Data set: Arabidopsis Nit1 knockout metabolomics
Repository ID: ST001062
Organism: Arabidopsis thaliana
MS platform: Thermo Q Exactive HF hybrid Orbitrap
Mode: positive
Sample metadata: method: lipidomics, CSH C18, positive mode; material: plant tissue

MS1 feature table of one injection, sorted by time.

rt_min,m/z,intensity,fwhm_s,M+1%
1.58,663.3727,5.3e5,4,31
1.58,689.3883,4.1e5,3,37
1.58,502.3744,6.9e5,3,39
1.59,375.2510,8.7e5,3,21
1.59,370.2956,5.8e5,4,18
1.59,414.3219,5.3e5,4,28
1.60,242.2845,9.9e5,3,17
1.60,299.2584,7.3e5,4,21
1.60,458.3481,6.1e5,4,40
1.61,784.4771,1.4e6,3,44
1.61,1044.8331,1.1e6,4,70
1.61,1044.5826,9.9e5,4,120
1.61,799.4614,4.0e5,3,51
1.61,1044.3315,3.4e5,5,-
1.62,284.3314,5.6e5,3,24
1.62,330.2431,3.9e5,3,28
1.63,702.4716,2.3e6,5,39
1.63,634.4085,8.8e5,3,32
1.63,375.3221,6.4e5,3,23
1.63,172.1334,4.2e5,3,-
1.63,611.2145,3.4e5,3,50
1.63,656.3909,3.1e5,3,-
1.64,671.2726,9.5e5,3,50
1.64,633.1966,4.0e5,4,56
1.65,654.4351,9.8e5,3,32
1.65,422.3116,8.9e5,7,26
1.65,450.3430,4.6e5,6,-
1.65,797.4455,3.2e5,5,48
1.66,256.3000,5.2e5,3,17
1.67,427.2670,1.5e6,7,-
1.67,314.2693,3.8e5,3,22
1.68,370.2956,1.1e6,2,22
1.68,402.3582,7.1e5,3,26
1.68,353.2688,6.0e5,3,14
1.68,181.1224,4.2e5,8,-
1.68,391.2250,3.4e5,2,21
1.70,692.4503,3.5e5,3,43
1.70,660.4245,2.2e6,3,40
1.70,682.4069,4.4e5,3,47
1.70,428.2705,3.9e5,7,-
1.70,619.4353,3.2e5,5,39
1.72,127.5864,6.7e5,3,-
1.72,590.2966,6.7e5,3,22
1.72,600.3264,5.5e5,3,26
1.72,594.3080,4.7e5,3,-
1.72,127.5894,4.4e5,3,-
1.72,548.3120,4.2e5,3,21
1.73,634.4085,7.3e5,5,-
1.74,530.3484,1.2e6,3,35
1.74,485.2904,8.8e5,3,30
1.75,325.2350,4.1e5,2,20
1.76,372.3476,1.0e6,3,28
1.78,674.4403,2.3e6,6,39
1.78,639.4030,3.4e5,14,-
1.79,786.4927,1.9e6,3,51
1.84,401.2842,3.9e5,3,29
1.84,600.4689,3.2e5,2,42
1.86,375.2687,7.9e5,3,29
1.87,812.5085,1.6e6,3,54
1.87,700.4561,1.4e6,5,46
1.87,468.3901,6.2e5,2,20
1.87,512.4161,4.9e5,2,29
1.87,744.4461,4.3e5,3,40
1.87,632.3922,3.2e5,2,-
1.88,715.4041,7.3e5,4,43
1.88,424.3639,4.7e5,3,23
1.88,336.3263,5.2e5,4,31
1.88,380.3372,3.6e5,3,-
1.89,189.1123,5.1e5,3,-
1.89,336.3116,3.7e5,3,-
1.89,275.2586,3.3e5,3,-
1.90,523.2465,2.4e6,3,28
1.90,337.2014,1.6e6,3,18
1.90,529.3281,1.6e6,3,-
1.90,435.2898,1.2e6,4,37
1.90,572.3956,1.1e6,3,46
1.90,666.4354,8.8e5,3,38
1.90,553.3282,6.2e5,3,-
1.90,125.5767,5.9e5,3,-
1.90,125.5796,3.9e5,3,-
1.90,619.4348,3.7e5,3,-
1.90,132.5844,3.5e5,3,-
1.90,991.5545,3.4e5,3,55
1.90,516.3331,3.3e5,3,-
1.90,133.1013,3.2e5,3,-
1.90,558.3799,3.2e5,3,31
1.95,770.4616,1.0e6,3,46
1.97,820.4749,1.9e6,3,43
1.97,629.2615,6.4e5,3,49
1.98,658.4090,4.6e5,7,42
1.99,507.2725,3.3e6,3,32
1.99,485.2904,2.9e6,3,35
1.99,523.2463,5.4e5,3,32
2.00,786.4929,2.1e6,3,45
2.00,352.3214,4.4e5,4,23
2.01,808.4751,4.5e5,3,39
2.01,652.4558,3.6e5,2,29
2.04,617.4209,7.1e5,9,-
2.04,715.4041,7.0e5,2,33
2.04,377.2666,6.4e5,3,28
